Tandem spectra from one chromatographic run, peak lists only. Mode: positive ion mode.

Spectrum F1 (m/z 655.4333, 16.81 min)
m_z=301.2154; rel=1.00 | m_z=319.2237; rel=0.36 | m_z=283.2029; rel=0.25 | m_z=302.2186; rel=0.21 | m_z=265.2023; rel=0.13 | m_z=299.1963; rel=0.13 | m_z=159.1172; rel=0.12 | m_z=337.2373; rel=0.12 | m_z=211.1345; rel=0.11 | m_z=320.2346; rel=0.09

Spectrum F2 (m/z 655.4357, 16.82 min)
m_z=301.2151; rel=1.00 | m_z=283.2005; rel=0.23 | m_z=319.2299; rel=0.21 | m_z=302.2174; rel=0.17 | m_z=265.2108; rel=0.13 | m_z=109.1037; rel=0.11 | m_z=337.2389; rel=0.08 | m_z=159.1152; rel=0.08 | m_z=209.1311; rel=0.08 | m_z=255.2123; rel=0.07

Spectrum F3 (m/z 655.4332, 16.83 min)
m_z=301.2138; rel=1.00 | m_z=319.2244; rel=0.35 | m_z=283.2071; rel=0.27 | m_z=302.2206; rel=0.16 | m_z=337.2416; rel=0.13 | m_z=299.1939; rel=0.11 | m_z=255.2144; rel=0.10 | m_z=95.0808; rel=0.09 | m_z=159.1194; rel=0.08 | m_z=284.2130; rel=0.08

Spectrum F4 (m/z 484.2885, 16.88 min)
m_z=301.2145; rel=1.00 | m_z=302.2145; rel=0.32 | m_z=283.2015; rel=0.22 | m_z=131.0502; rel=0.22 | m_z=159.1142; rel=0.20 | m_z=145.0991; rel=0.16 | m_z=199.1448; rel=0.11 | m_z=255.2056; rel=0.11 | m_z=303.2307; rel=0.11 | m_z=183.1101; rel=0.11

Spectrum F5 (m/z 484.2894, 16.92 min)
m_z=301.2146; rel=1.00 | m_z=302.2159; rel=0.27 | m_z=131.0487; rel=0.22 | m_z=159.1155; rel=0.15 | m_z=283.2045; rel=0.14 | m_z=145.0986; rel=0.10 | m_z=265.1876; rel=0.07 | m_z=173.1290; rel=0.07 | m_z=185.1315; rel=0.07 | m_z=199.1521; rel=0.07

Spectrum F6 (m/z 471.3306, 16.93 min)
m_z=219.1714; rel=1.00 | m_z=205.1566; rel=0.95 | m_z=407.3292; rel=0.95 | m_z=425.3405; rel=0.91 | m_z=453.3306; rel=0.52 | m_z=187.1450; rel=0.41 | m_z=189.1631; rel=0.37 | m_z=426.3386; rel=0.35 | m_z=395.3262; rel=0.35 | m_z=207.1750; rel=0.33

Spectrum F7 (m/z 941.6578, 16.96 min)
m_z=471.3460; rel=1.00 | m_z=453.3333; rel=0.49 | m_z=472.3538; rel=0.29 | m_z=454.3446; rel=0.25 | m_z=425.3347; rel=0.18 | m_z=426.3390; rel=0.10 | m_z=941.6551; rel=0.07 | m_z=473.3602; rel=0.06 | m_z=453.4778; rel=0.05 | m_z=407.3373; rel=0.05

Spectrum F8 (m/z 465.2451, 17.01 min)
m_z=299.1993; rel=1.00 | m_z=253.1937; rel=0.69 | m_z=300.2038; rel=0.19 | m_z=131.0472; rel=0.17 | m_z=159.1175; rel=0.13 | m_z=254.2004; rel=0.12 | m_z=200.1573; rel=0.10 | m_z=199.1487; rel=0.10 | m_z=281.1888; rel=0.10 | m_z=171.1182; rel=0.09

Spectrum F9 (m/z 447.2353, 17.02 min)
m_z=299.1996; rel=1.00 | m_z=253.1923; rel=0.68 | m_z=131.0496; rel=0.35 | m_z=300.1982; rel=0.33 | m_z=281.1945; rel=0.19 | m_z=254.1934; rel=0.18 | m_z=211.1434; rel=0.16 | m_z=145.0980; rel=0.16 | m_z=301.2153; rel=0.16 | m_z=213.1576; rel=0.14

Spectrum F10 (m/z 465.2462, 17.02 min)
m_z=299.1995; rel=1.00 | m_z=253.1935; rel=0.72 | m_z=131.0485; rel=0.28 | m_z=300.2032; rel=0.23 | m_z=254.1963; rel=0.21 | m_z=281.1878; rel=0.19 | m_z=199.1464; rel=0.16 | m_z=159.1173; rel=0.15 | m_z=200.1567; rel=0.12 | m_z=187.1465; rel=0.12

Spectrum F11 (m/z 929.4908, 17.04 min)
m_z=299.1985; rel=1.00 | m_z=447.2555; rel=0.23 | m_z=465.2614; rel=0.13 | m_z=300.2038; rel=0.11 | m_z=301.2141; rel=0.11 | m_z=253.1900; rel=0.10 | m_z=448.2567; rel=0.08 | m_z=466.2564; rel=0.05 | m_z=283.1985; rel=0.04 | m_z=254.2051; rel=0.04

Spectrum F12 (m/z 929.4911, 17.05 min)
m_z=299.2007; rel=1.00 | m_z=447.2516; rel=0.24 | m_z=300.2017; rel=0.23 | m_z=465.2621; rel=0.14 | m_z=253.1983; rel=0.12 | m_z=301.2170; rel=0.09 | m_z=448.2455; rel=0.07 | m_z=281.1882; rel=0.05 | m_z=283.2009; rel=0.04 | m_z=466.2640; rel=0.04

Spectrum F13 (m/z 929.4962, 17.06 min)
m_z=299.1978; rel=1.00 | m_z=447.2476; rel=0.27 | m_z=301.2133; rel=0.20 | m_z=300.2038; rel=0.16 | m_z=465.2664; rel=0.12 | m_z=253.1928; rel=0.12 | m_z=448.2506; rel=0.08 | m_z=281.1890; rel=0.07 | m_z=466.2521; rel=0.04 | m_z=449.2622; rel=0.04

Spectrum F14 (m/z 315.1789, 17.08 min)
m_z=109.1009; rel=1.00 | m_z=207.0999; rel=0.19 | m_z=67.0538; rel=0.14 | m_z=231.1005; rel=0.11 | m_z=259.1398; rel=0.09 | m_z=69.0688; rel=0.08 | m_z=81.0691; rel=0.08 | m_z=110.1021; rel=0.07 | m_z=80.0566; rel=0.06 | m_z=245.1227; rel=0.06

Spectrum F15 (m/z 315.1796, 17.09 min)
m_z=109.1001; rel=1.00 | m_z=207.0981; rel=0.21 | m_z=67.0542; rel=0.18 | m_z=110.1029; rel=0.11 | m_z=95.0882; rel=0.10 | m_z=231.0997; rel=0.08 | m_z=189.0876; rel=0.07 | m_z=232.1127; rel=0.07 | m_z=259.1335; rel=0.06 | m_z=81.0691; rel=0.05

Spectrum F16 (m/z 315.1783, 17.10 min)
m_z=109.1003; rel=1.00 | m_z=207.1003; rel=0.34 | m_z=67.0552; rel=0.23 | m_z=245.1145; rel=0.15 | m_z=110.1052; rel=0.15 | m_z=189.0917; rel=0.10 | m_z=246.1193; rel=0.10 | m_z=231.1036; rel=0.10 | m_z=81.0677; rel=0.07 | m_z=79.0552; rel=0.06

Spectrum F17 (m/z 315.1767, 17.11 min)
m_z=109.1001; rel=1.00 | m_z=67.0541; rel=0.30 | m_z=207.1006; rel=0.16 | m_z=245.1164; rel=0.12 | m_z=81.0702; rel=0.10 | m_z=231.1075; rel=0.08 | m_z=109.1468; rel=0.06 | m_z=187.0626; rel=0.06 | m_z=289.2193; rel=0.05 | m_z=183.1155; rel=0.05

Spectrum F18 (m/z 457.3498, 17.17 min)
m_z=177.1622; rel=1.00 | m_z=189.1629; rel=0.85 | m_z=201.1623; rel=0.75 | m_z=95.0839; rel=0.55 | m_z=187.1465; rel=0.52 | m_z=203.1784; rel=0.51 | m_z=421.3433; rel=0.51 | m_z=133.1006; rel=0.45 | m_z=135.1169; rel=0.44 | m_z=109.1010; rel=0.40

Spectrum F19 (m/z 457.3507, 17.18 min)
m_z=177.1626; rel=1.00 | m_z=189.1628; rel=0.71 | m_z=201.1619; rel=0.70 | m_z=421.3448; rel=0.45 | m_z=203.1782; rel=0.38 | m_z=135.1167; rel=0.38 | m_z=409.3470; rel=0.37 | m_z=133.1004; rel=0.36 | m_z=95.0846; rel=0.35 | m_z=121.0999; rel=0.34

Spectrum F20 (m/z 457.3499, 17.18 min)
m_z=177.1624; rel=1.00 | m_z=189.1625; rel=0.78 | m_z=201.1636; rel=0.53 | m_z=409.3442; rel=0.43 | m_z=135.1156; rel=0.38 | m_z=95.0845; rel=0.38 | m_z=203.1767; rel=0.37 | m_z=121.1011; rel=0.37 | m_z=421.3455; rel=0.34 | m_z=133.0988; rel=0.33

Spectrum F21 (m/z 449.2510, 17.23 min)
m_z=301.2152; rel=1.00 | m_z=159.1152; rel=0.57 | m_z=131.0485; rel=0.41 | m_z=145.0992; rel=0.36 | m_z=302.2159; rel=0.25 | m_z=199.1452; rel=0.23 | m_z=283.2013; rel=0.19 | m_z=187.1434; rel=0.18 | m_z=185.1332; rel=0.15 | m_z=173.1312; rel=0.13

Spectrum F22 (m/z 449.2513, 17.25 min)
m_z=301.2129; rel=1.00 | m_z=131.0493; rel=0.63 | m_z=145.0992; rel=0.37 | m_z=159.1159; rel=0.34 | m_z=302.2170; rel=0.22 | m_z=283.2008; rel=0.16 | m_z=173.1323; rel=0.14 | m_z=199.1531; rel=0.13 | m_z=119.0858; rel=0.12 | m_z=187.1437; rel=0.12

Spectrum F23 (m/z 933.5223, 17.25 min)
m_z=301.2144; rel=1.00 | m_z=302.2181; rel=0.21 | m_z=449.2657; rel=0.18 | m_z=283.2040; rel=0.16 | m_z=450.2695; rel=0.06 | m_z=467.2789; rel=0.05 | m_z=284.2090; rel=0.05 | m_z=159.1163; rel=0.03 | m_z=145.0991; rel=0.03 | m_z=265.1931; rel=0.02

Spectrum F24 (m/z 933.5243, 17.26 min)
m_z=301.2142; rel=1.00 | m_z=449.2653; rel=0.21 | m_z=283.2040; rel=0.20 | m_z=302.2173; rel=0.18 | m_z=450.2676; rel=0.06 | m_z=467.2753; rel=0.05 | m_z=284.2070; rel=0.04 | m_z=159.1151; rel=0.02 | m_z=468.2772; rel=0.02 | m_z=265.1956; rel=0.02

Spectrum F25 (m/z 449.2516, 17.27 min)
m_z=301.2146; rel=1.00 | m_z=131.0480; rel=0.62 | m_z=159.1156; rel=0.52 | m_z=145.1008; rel=0.27 | m_z=199.1467; rel=0.17 | m_z=173.1348; rel=0.17 | m_z=283.2028; rel=0.14 | m_z=119.0839; rel=0.12 | m_z=302.2187; rel=0.11 | m_z=187.1478; rel=0.11

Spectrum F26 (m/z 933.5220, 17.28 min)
m_z=301.2144; rel=1.00 | m_z=283.2034; rel=0.21 | m_z=302.2175; rel=0.21 | m_z=449.2654; rel=0.20 | m_z=450.2742; rel=0.06 | m_z=467.2746; rel=0.06 | m_z=284.2060; rel=0.05 | m_z=159.1146; rel=0.02 | m_z=265.1933; rel=0.02

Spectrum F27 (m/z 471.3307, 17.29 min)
m_z=201.1616; rel=1.00 | m_z=407.3329; rel=0.85 | m_z=109.1008; rel=0.40 | m_z=177.1647; rel=0.39 | m_z=435.3206; rel=0.36 | m_z=408.3278; rel=0.35 | m_z=219.1724; rel=0.34 | m_z=175.1483; rel=0.33 | m_z=95.0829; rel=0.33 | m_z=189.1591; rel=0.33

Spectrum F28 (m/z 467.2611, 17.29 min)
m_z=301.2130; rel=1.00 | m_z=159.1162; rel=0.34 | m_z=131.0483; rel=0.21 | m_z=145.0984; rel=0.18 | m_z=302.2205; rel=0.15 | m_z=283.2017; rel=0.14 | m_z=199.1463; rel=0.11 | m_z=119.0822; rel=0.10 | m_z=265.1920; rel=0.09 | m_z=131.0856; rel=0.08

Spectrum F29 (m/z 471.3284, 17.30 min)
m_z=201.1615; rel=1.00 | m_z=175.1476; rel=0.72 | m_z=407.3283; rel=0.71 | m_z=177.1638; rel=0.48 | m_z=187.1493; rel=0.47 | m_z=435.3200; rel=0.43 | m_z=219.1722; rel=0.33 | m_z=135.1157; rel=0.31 | m_z=109.1005; rel=0.31 | m_z=189.1609; rel=0.31

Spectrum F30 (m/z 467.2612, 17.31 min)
m_z=301.2139; rel=1.00 | m_z=159.1152; rel=0.34 | m_z=145.1002; rel=0.26 | m_z=302.2161; rel=0.19 | m_z=283.2039; rel=0.17 | m_z=131.0486; rel=0.14 | m_z=185.1340; rel=0.12 | m_z=173.1295; rel=0.11 | m_z=199.1442; rel=0.10 | m_z=265.1918; rel=0.10

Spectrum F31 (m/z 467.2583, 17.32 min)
m_z=301.2148; rel=1.00 | m_z=159.1165; rel=0.29 | m_z=302.2172; rel=0.24 | m_z=131.0486; rel=0.23 | m_z=145.1000; rel=0.17 | m_z=283.2032; rel=0.13 | m_z=265.1921; rel=0.12 | m_z=199.1455; rel=0.12 | m_z=173.1329; rel=0.09 | m_z=227.1394; rel=0.08

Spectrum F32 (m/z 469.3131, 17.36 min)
m_z=301.2123; rel=1.00 | m_z=407.3228; rel=0.74 | m_z=159.1136; rel=0.65 | m_z=175.1448; rel=0.60 | m_z=187.1462; rel=0.60 | m_z=145.0995; rel=0.49 | m_z=189.1642; rel=0.48 | m_z=302.2140; rel=0.48 | m_z=423.3277; rel=0.46 | m_z=201.1614; rel=0.45

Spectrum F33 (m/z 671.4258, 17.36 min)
m_z=335.2180; rel=1.00 | m_z=301.2130; rel=0.94 | m_z=317.2119; rel=0.89 | m_z=336.2242; rel=0.32 | m_z=299.1984; rel=0.29 | m_z=275.1970; rel=0.28 | m_z=318.2169; rel=0.28 | m_z=302.2204; rel=0.23 | m_z=283.2009; rel=0.22 | m_z=145.0993; rel=0.22

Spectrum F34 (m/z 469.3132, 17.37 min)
m_z=301.2092; rel=1.00 | m_z=407.3247; rel=0.61 | m_z=423.3240; rel=0.50 | m_z=302.2133; rel=0.43 | m_z=201.1659; rel=0.40 | m_z=159.1158; rel=0.32 | m_z=133.0946; rel=0.29 | m_z=131.0468; rel=0.29 | m_z=187.1467; rel=0.28 | m_z=189.1617; rel=0.27

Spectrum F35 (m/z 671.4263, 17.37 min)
m_z=335.2173; rel=1.00 | m_z=317.2077; rel=0.71 | m_z=301.2167; rel=0.63 | m_z=336.2235; rel=0.20 | m_z=302.2129; rel=0.18 | m_z=159.1165; rel=0.17 | m_z=275.1989; rel=0.17 | m_z=283.2033; rel=0.17 | m_z=299.2136; rel=0.14 | m_z=318.2169; rel=0.14

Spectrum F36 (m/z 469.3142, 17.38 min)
m_z=423.3267; rel=1.00 | m_z=301.2150; rel=0.93 | m_z=159.1142; rel=0.75 | m_z=233.1512; rel=0.60 | m_z=175.1466; rel=0.58 | m_z=189.1616; rel=0.49 | m_z=302.2268; rel=0.42 | m_z=217.1566; rel=0.38 | m_z=187.1457; rel=0.38 | m_z=407.3313; rel=0.37

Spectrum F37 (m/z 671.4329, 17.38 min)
m_z=335.2194; rel=1.00 | m_z=301.2152; rel=0.92 | m_z=317.2072; rel=0.83 | m_z=159.1169; rel=0.40 | m_z=299.1981; rel=0.37 | m_z=336.2196; rel=0.36 | m_z=302.2184; rel=0.24 | m_z=275.1998; rel=0.24 | m_z=318.2200; rel=0.18 | m_z=283.1974; rel=0.17

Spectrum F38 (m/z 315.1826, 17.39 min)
m_z=109.1005; rel=1.00 | m_z=67.0546; rel=0.16 | m_z=110.1037; rel=0.12 | m_z=207.0967; rel=0.12 | m_z=81.0691; rel=0.08 | m_z=208.1031; rel=0.06 | m_z=189.0866; rel=0.05 | m_z=167.0116; rel=0.03 | m_z=187.0754; rel=0.03 | m_z=313.1803; rel=0.03

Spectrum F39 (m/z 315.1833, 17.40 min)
m_z=109.1004; rel=1.00 | m_z=67.0539; rel=0.23 | m_z=207.0970; rel=0.16 | m_z=189.0882; rel=0.10 | m_z=81.0670; rel=0.09 | m_z=110.1022; rel=0.09 | m_z=231.1030; rel=0.07 | m_z=233.1152; rel=0.05 | m_z=241.1237; rel=0.04 | m_z=79.0566; rel=0.04

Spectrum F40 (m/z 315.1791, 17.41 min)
m_z=109.1002; rel=1.00 | m_z=67.0529; rel=0.18 | m_z=207.1004; rel=0.17 | m_z=81.0697; rel=0.09 | m_z=231.1007; rel=0.06 | m_z=203.1004; rel=0.04 | m_z=208.0994; rel=0.04 | m_z=110.1054; rel=0.04 | m_z=189.0831; rel=0.04 | m_z=205.0809; rel=0.04

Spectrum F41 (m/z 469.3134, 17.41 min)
m_z=423.3245; rel=1.00 | m_z=235.1641; rel=0.62 | m_z=189.1631; rel=0.47 | m_z=301.2168; rel=0.39 | m_z=233.1488; rel=0.30 | m_z=217.1575; rel=0.30 | m_z=424.3335; rel=0.28 | m_z=201.1588; rel=0.26 | m_z=235.1985; rel=0.26 | m_z=135.1166; rel=0.25

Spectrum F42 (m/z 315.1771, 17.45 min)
m_z=109.1006; rel=1.00 | m_z=207.1021; rel=0.19 | m_z=81.0680; rel=0.15 | m_z=67.0534; rel=0.12 | m_z=110.1023; rel=0.11 | m_z=189.0900; rel=0.09 | m_z=231.1045; rel=0.06 | m_z=245.1085; rel=0.04 | m_z=69.0699; rel=0.03 | m_z=94.0821; rel=0.03

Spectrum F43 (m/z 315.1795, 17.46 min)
m_z=109.1004; rel=1.00 | m_z=207.0996; rel=0.19 | m_z=67.0537; rel=0.14 | m_z=110.1036; rel=0.12 | m_z=189.0907; rel=0.08 | m_z=81.0677; rel=0.07 | m_z=231.1018; rel=0.05 | m_z=231.1283; rel=0.05 | m_z=68.0591; rel=0.05 | m_z=161.0887; rel=0.04

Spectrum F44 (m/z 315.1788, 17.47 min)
m_z=109.1004; rel=1.00 | m_z=67.0523; rel=0.21 | m_z=207.0982; rel=0.19 | m_z=110.1059; rel=0.10 | m_z=231.1024; rel=0.10 | m_z=81.0686; rel=0.08 | m_z=189.0876; rel=0.08 | m_z=107.0826; rel=0.05 | m_z=69.0696; rel=0.05 | m_z=190.0947; rel=0.04

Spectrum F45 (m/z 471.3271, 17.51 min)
m_z=177.1618; rel=1.00 | m_z=95.0853; rel=0.32 | m_z=453.3282; rel=0.21 | m_z=109.1001; rel=0.21 | m_z=121.0994; rel=0.18 | m_z=203.1770; rel=0.18 | m_z=135.1151; rel=0.18 | m_z=189.1617; rel=0.17 | m_z=269.2264; rel=0.15 | m_z=407.3369; rel=0.13

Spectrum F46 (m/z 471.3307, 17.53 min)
m_z=177.1633; rel=1.00 | m_z=95.0843; rel=0.28 | m_z=453.3326; rel=0.26 | m_z=109.1010; rel=0.25 | m_z=203.1781; rel=0.25 | m_z=121.1005; rel=0.24 | m_z=189.1595; rel=0.24 | m_z=137.1315; rel=0.20 | m_z=407.3316; rel=0.19 | m_z=395.2921; rel=0.18

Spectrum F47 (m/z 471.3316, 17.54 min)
m_z=177.1622; rel=1.00 | m_z=109.1008; rel=0.32 | m_z=95.0871; rel=0.27 | m_z=189.1611; rel=0.27 | m_z=407.3257; rel=0.26 | m_z=107.0827; rel=0.24 | m_z=121.0997; rel=0.23 | m_z=453.3349; rel=0.22 | m_z=137.1291; rel=0.21 | m_z=203.1751; rel=0.21

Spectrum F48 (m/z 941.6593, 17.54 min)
m_z=471.3437; rel=1.00 | m_z=472.3472; rel=0.34 | m_z=453.3382; rel=0.29 | m_z=177.1624; rel=0.23 | m_z=454.3398; rel=0.14 | m_z=195.1740; rel=0.13 | m_z=472.4151; rel=0.12 | m_z=425.3370; rel=0.09 | m_z=367.2949; rel=0.07 | m_z=455.3434; rel=0.07

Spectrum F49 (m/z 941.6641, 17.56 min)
m_z=471.3440; rel=1.00 | m_z=453.3398; rel=0.54 | m_z=472.3396; rel=0.33 | m_z=177.1599; rel=0.22 | m_z=454.3311; rel=0.19 | m_z=195.1711; rel=0.17 | m_z=425.3410; rel=0.14 | m_z=471.4897; rel=0.12 | m_z=178.1631; rel=0.09 | m_z=109.0982; rel=0.09

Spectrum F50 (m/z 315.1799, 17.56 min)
m_z=109.1009; rel=1.00 | m_z=67.0534; rel=0.24 | m_z=207.1019; rel=0.19 | m_z=245.1184; rel=0.11 | m_z=231.0996; rel=0.11 | m_z=110.1029; rel=0.11 | m_z=81.0689; rel=0.10 | m_z=189.0892; rel=0.06 | m_z=161.0961; rel=0.05 | m_z=259.1377; rel=0.03

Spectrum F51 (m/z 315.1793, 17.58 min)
m_z=109.1010; rel=1.00 | m_z=67.0533; rel=0.18 | m_z=207.1020; rel=0.16 | m_z=245.1156; rel=0.16 | m_z=110.1033; rel=0.09 | m_z=231.1025; rel=0.08 | m_z=189.0901; rel=0.08 | m_z=81.0706; rel=0.07 | m_z=259.1306; rel=0.04 | m_z=208.1039; rel=0.03

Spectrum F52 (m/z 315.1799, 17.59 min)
m_z=109.1006; rel=1.00 | m_z=207.1014; rel=0.21 | m_z=67.0536; rel=0.19 | m_z=245.1161; rel=0.14 | m_z=110.1036; rel=0.11 | m_z=231.1016; rel=0.11 | m_z=81.0703; rel=0.09 | m_z=232.1047; rel=0.04 | m_z=189.0917; rel=0.04 | m_z=259.1291; rel=0.04

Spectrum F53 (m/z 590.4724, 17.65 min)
m_z=518.4158; rel=1.00 | m_z=519.4399; rel=0.51 | m_z=177.1724; rel=0.49

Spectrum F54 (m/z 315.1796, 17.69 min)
m_z=109.1006; rel=1.00 | m_z=67.0534; rel=0.17 | m_z=207.1008; rel=0.15 | m_z=110.1052; rel=0.07 | m_z=81.0692; rel=0.06 | m_z=189.0895; rel=0.05 | m_z=231.1011; rel=0.04 | m_z=161.0949; rel=0.02 | m_z=245.1154; rel=0.02 | m_z=208.1053; rel=0.02

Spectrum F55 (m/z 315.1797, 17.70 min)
m_z=109.1007; rel=1.00 | m_z=67.0537; rel=0.16 | m_z=207.1012; rel=0.14 | m_z=110.1042; rel=0.09 | m_z=81.0687; rel=0.06 | m_z=189.0915; rel=0.05 | m_z=231.1017; rel=0.04

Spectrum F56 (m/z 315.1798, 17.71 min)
m_z=109.1006; rel=1.00 | m_z=67.0537; rel=0.16 | m_z=207.1008; rel=0.13 | m_z=110.1042; rel=0.08 | m_z=81.0688; rel=0.06 | m_z=189.0896; rel=0.05 | m_z=231.1002; rel=0.04 | m_z=161.0952; rel=0.02

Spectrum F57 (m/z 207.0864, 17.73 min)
m_z=189.0901; rel=1.00 | m_z=174.0679; rel=0.80 | m_z=161.0950; rel=0.72 | m_z=143.0850; rel=0.54 | m_z=105.0701; rel=0.29 | m_z=128.0623; rel=0.28 | m_z=133.0997; rel=0.28 | m_z=178.0641; rel=0.20 | m_z=160.0506; rel=0.16 | m_z=190.0931; rel=0.13

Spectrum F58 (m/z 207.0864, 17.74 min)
m_z=189.0898; rel=1.00 | m_z=174.0668; rel=0.82 | m_z=161.0953; rel=0.72 | m_z=143.0853; rel=0.53 | m_z=105.0697; rel=0.31 | m_z=160.0500; rel=0.26 | m_z=128.0624; rel=0.23 | m_z=190.0941; rel=0.17 | m_z=146.0727; rel=0.16 | m_z=171.0766; rel=0.14

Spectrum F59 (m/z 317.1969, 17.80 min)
m_z=109.1005; rel=1.00 | m_z=67.0540; rel=0.17 | m_z=110.1035; rel=0.17 | m_z=207.0992; rel=0.14 | m_z=81.0695; rel=0.06 | m_z=189.0888; rel=0.05 | m_z=208.1047; rel=0.04 | m_z=231.1003; rel=0.04 | m_z=161.0944; rel=0.03 | m_z=69.0683; rel=0.02

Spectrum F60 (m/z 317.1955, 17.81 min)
m_z=109.1006; rel=1.00 | m_z=110.1037; rel=0.16 | m_z=207.1004; rel=0.16 | m_z=67.0533; rel=0.15 | m_z=231.1011; rel=0.07 | m_z=81.0699; rel=0.06 | m_z=189.0908; rel=0.06 | m_z=208.1039; rel=0.05 | m_z=161.0960; rel=0.03 | m_z=232.1048; rel=0.02

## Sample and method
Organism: Eremophila flabellata
Acquired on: micrOTOF-Q II
Study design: Leaf extracts of 291 species and subspecies of the plant tribe Myoporeae, mainly Eremophila, were profiled by untargeted LC-MS/MS to build a molecular network of chemical diversity. Samples are grouped by phylogenetic clade, leaf traits, pollination, distribution and traditional use. Pooled QC samples are included.
Preparation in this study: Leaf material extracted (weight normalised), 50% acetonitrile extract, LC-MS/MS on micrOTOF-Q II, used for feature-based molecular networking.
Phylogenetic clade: h12
Material: leaf extract
Setting: eremean
Data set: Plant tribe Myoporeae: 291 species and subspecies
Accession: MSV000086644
